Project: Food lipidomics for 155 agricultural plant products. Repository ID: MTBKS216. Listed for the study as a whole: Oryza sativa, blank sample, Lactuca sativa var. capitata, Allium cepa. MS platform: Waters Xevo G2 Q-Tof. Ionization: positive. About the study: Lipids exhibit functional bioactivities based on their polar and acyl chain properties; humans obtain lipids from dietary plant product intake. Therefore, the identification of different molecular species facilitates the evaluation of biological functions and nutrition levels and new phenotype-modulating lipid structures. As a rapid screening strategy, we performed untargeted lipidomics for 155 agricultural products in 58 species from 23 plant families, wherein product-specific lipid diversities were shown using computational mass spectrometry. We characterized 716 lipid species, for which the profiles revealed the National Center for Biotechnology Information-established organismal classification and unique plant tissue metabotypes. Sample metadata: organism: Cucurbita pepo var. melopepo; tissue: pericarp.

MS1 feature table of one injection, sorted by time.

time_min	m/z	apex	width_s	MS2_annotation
5.66	652.622	2.0e4	7	C41H81NO4 [M+H]+
5.66	1364.260	1.8e4	6
5.66	1044.768	1.7e4	8
5.66	840.688	2.2e3	11
5.69	740.685	5.1e3	8
5.69	643.564	3.5e3	7
5.69	1386.232	2.5e3	6
5.69	704.615	1.5e3	9
5.73	978.750	1.9e3	8
5.73	784.572	1.6e3	9
5.75	872.716	7.4e4	6	C50H97NO10 [M+H]+
5.75	826.630	4.2e4	8	PE 42:3, C47H88NO8P [M+H]+
5.75	710.664	7.5e3	6
5.75	816.649	5.5e3	13
5.75	1000.758	5.4e3	8
5.75	664.586	5.0e3	4
5.75	842.668	2.5e3	12
5.75	829.640	1.9e3	6
5.77	1046.770	1.8e4	8	C57H108NO15+
5.77	814.629	7.6e3	7
5.77	1051.729	2.9e3	7
5.80	854.683	3.7e4	7	C53H92NO7+
5.80	887.563	2.8e3	14
5.83	1052.773	2.3e4	6
5.84	684.648	6.5e4	7	C42H86NO5+
5.84	654.639	4.8e3	7
5.86	517.296	3.9e3	6
5.91	666.638	1.4e5	6	C42H84NO4+
5.91	696.648	5.3e4	7
5.91	724.690	6.4e3	7
5.91	1333.275	5.5e3	6
5.91	868.680	3.4e3	12
5.91	798.635	2.3e3	11
5.91	873.592	1.8e3	16
5.94	856.702	4.0e4	6	C53H94NO7+
5.94	1046.787	1.3e4	9
5.94	811.620	5.0e3	11
5.94	883.708	1.9e3	4
5.97	869.558	2.7e3	8
5.97	810.611	1.6e3	12
5.99	1072.788	5.1e3	6
5.99	886.733	2.5e3	7
6.01	840.648	8.9e3	7
6.01	818.682	4.6e3	8
6.03	828.647	4.2e4	8
6.03	813.657	3.3e3	7
6.03	795.650	1.5e3	7
6.04	830.684	9.6e4	6	C51H92NO7+
6.04	401.290	9.4e3	13
6.04	395.365	1.7e3	6
6.06	561.487	4.8e3	5
6.08	871.571	6.2e5	8
6.08	872.720	1.9e3	13
6.08	870.558	1.6e3	14
6.11	668.653	5.3e4	8
6.11	698.663	7.3e3	7
6.11	593.282	1.4e3	6
6.14	1022.787	4.7e4	7	C59H108NO12+
6.14	844.697	4.2e3	14
6.14	816.672	2.1e3	8
6.18	710.664	1.4e5	8
6.18	832.701	8.9e4	8	C51H90O7 [M+NH4]+
6.18	680.653	2.4e4	9
6.18	835.712	2.9e3	8
6.18	569.434	2.8e3	16
6.21	1048.801	6.3e3	10
6.21	885.723	4.7e3	6
6.21	1458.943	1.9e3	11
6.21	979.775	1.5e3	12
6.21	1050.803	1.4e3	10
6.24	854.663	1.4e4	8	PE 44:3, C49H92NO8P [M+H]+
6.24	1074.805	5.4e3	8
6.24	692.615	4.5e3	7
6.27	858.718	6.8e3	7
6.27	842.661	6.2e3	9
6.31	1030.790	1.2e4	5
6.31	1035.745	1.5e3	6
6.33	830.664	3.3e3	8
6.35	712.681	1.2e4	5
6.35	682.672	4.5e3	10
6.38	700.604	2.1e3	6
6.40	694.670	1.9e4	6	C44H87NO4 [M+H]+
6.40	1024.806	1.1e4	4	C59H110NO12+
6.42	553.439	1.7e4	20
6.42	1460.959	2.7e3	13
6.42	752.724	1.8e3	6
6.44	552.433	8.9e3	19
6.47	846.709	1.8e3	9
6.48	1461.976	2.2e3	8
6.48	429.325	1.4e3	7
6.50	858.715	1.9e4	5
6.50	706.633	1.7e3	5
6.51	856.680	1.0e4	6
6.51	829.707	4.0e3	4
6.51	863.680	1.5e3	5
6.52	749.624	1.6e3	6
6.52	863.670	1.5e3	6
6.53	694.639	3.2e3	5
6.53	1460.981	2.0e3	4
6.55	1050.818	4.6e3	5
6.56	1051.823	3.1e3	5
6.57	884.737	1.4e3	2
6.58	1033.813	1.9e3	5
6.59	696.687	7.9e3	4
6.59	1032.810	3.6e3	4
6.59	796.719	1.8e3	4
6.59	893.545	1.5e3	11
6.61	860.735	1.7e4	5	C53H98NO7+
6.61	1462.976	3.6e3	8
6.65	884.734	2.1e3	7
6.67	750.598	1.8e3	15
6.68	912.745	3.0e3	4
6.68	750.611	1.5e3	6
6.68	886.750	2.0e3	6
6.69	1462.983	2.9e3	7
6.72	756.555	2.2e3	9
6.72	1058.828	1.7e3	4
6.72	391.285	1.7e3	30
6.73	720.651	4.8e3	5
6.77	862.697	2.1e3	3
6.78	863.700	1.4e3	4
6.81	1008.811	4.2e3	4
6.81	1464.989	1.5e3	4
6.81	700.656	2.4e3	3
6.83	812.681	2.0e3	5
6.84	756.555	1.6e3	3
6.84	1465.000	1.5e3	10
6.86	1463.987	1.4e3	7
6.86	588.534	1.4e3	2
6.88	574.557	1.2e4	5
6.88	296.259	1.2e4	5
6.88	557.530	6.8e3	5
6.88	864.634	3.1e3	5
6.93	673.595	1.4e3	2
6.94	756.553	1.5e3	8
6.95	876.709	5.9e3	4
6.95	886.750	3.7e3	5
6.97	734.664	1.7e3	2
6.99	722.667	3.7e3	5
7.00	536.429	1.9e3	3
7.01	872.573	1.7e3	5
7.02	723.669	1.9e3	5
7.03	749.622	2.2e3	4
7.03	857.527	2.0e3	3
7.03	766.651	4.3e3	6
7.03	548.543	2.7e3	4
7.03	535.430	4.6e3	7
7.04	864.710	3.5e3	5
7.04	748.619	2.7e3	5
7.04	855.520	2.5e3	4
7.05	1010.821	2.0e3	5
7.07	902.528	3.5e3	8
7.09	812.655	1.1e5	6
7.09	795.629	2.1e4	6
7.09	853.683	1.6e4	6
7.09	197.080	1.2e4	5
7.09	901.529	6.4e3	6
7.09	698.585	4.3e3	6
7.09	888.765	3.0e3	6
7.09	826.675	1.7e3	5
7.11	768.668	2.3e4	8
7.11	859.538	6.5e3	8
7.15	890.725	4.3e5	7
7.15	931.753	2.7e4	7
7.15	857.538	5.4e3	8
7.15	750.630	3.8e3	10
7.15	911.653	2.9e3	6
7.15	918.763	2.0e3	6
7.15	1020.831	1.9e3	6
7.15	752.631	1.8e3	6
7.17	895.682	5.7e3	8
7.17	1006.813	3.3e3	6
7.17	981.598	1.4e3	6
7.19	594.478	2.6e3	16
7.21	748.676	1.5e3	5
7.23	878.726	3.8e3	5
7.23	852.700	2.7e3	5
7.25	698.666	2.1e3	6
7.26	840.707	6.8e3	5
7.27	778.625	1.9e3	4
7.29	871.577	2.0e3	16
7.30	391.285	1.8e3	15
7.31	409.384	2.8e3	4
7.31	907.748	1.4e3	2
7.32	704.634	3.0e3	6
7.32	866.724	9.0e3	7
7.33	540.470	1.6e3	5
7.33	756.551	1.5e3	18
7.35	692.599	2.2e3	8
7.36	616.567	2.1e4	5	C40H74NO3+
7.36	599.539	4.4e3	5
7.36	657.594	2.9e3	5
7.39	914.780	3.4e3	6
7.39	898.712	1.6e3	7
7.42	892.739	2.5e5	7	TG 54:8, C57H94O6 [M+NH4]+
7.42	933.765	2.0e4	7	C59H101N2O6+
7.42	897.695	4.7e3	4
7.46	854.724	1.5e4	6	C54H96NO6+
7.46	896.764	1.9e3	8
7.46	1008.838	1.7e3	8
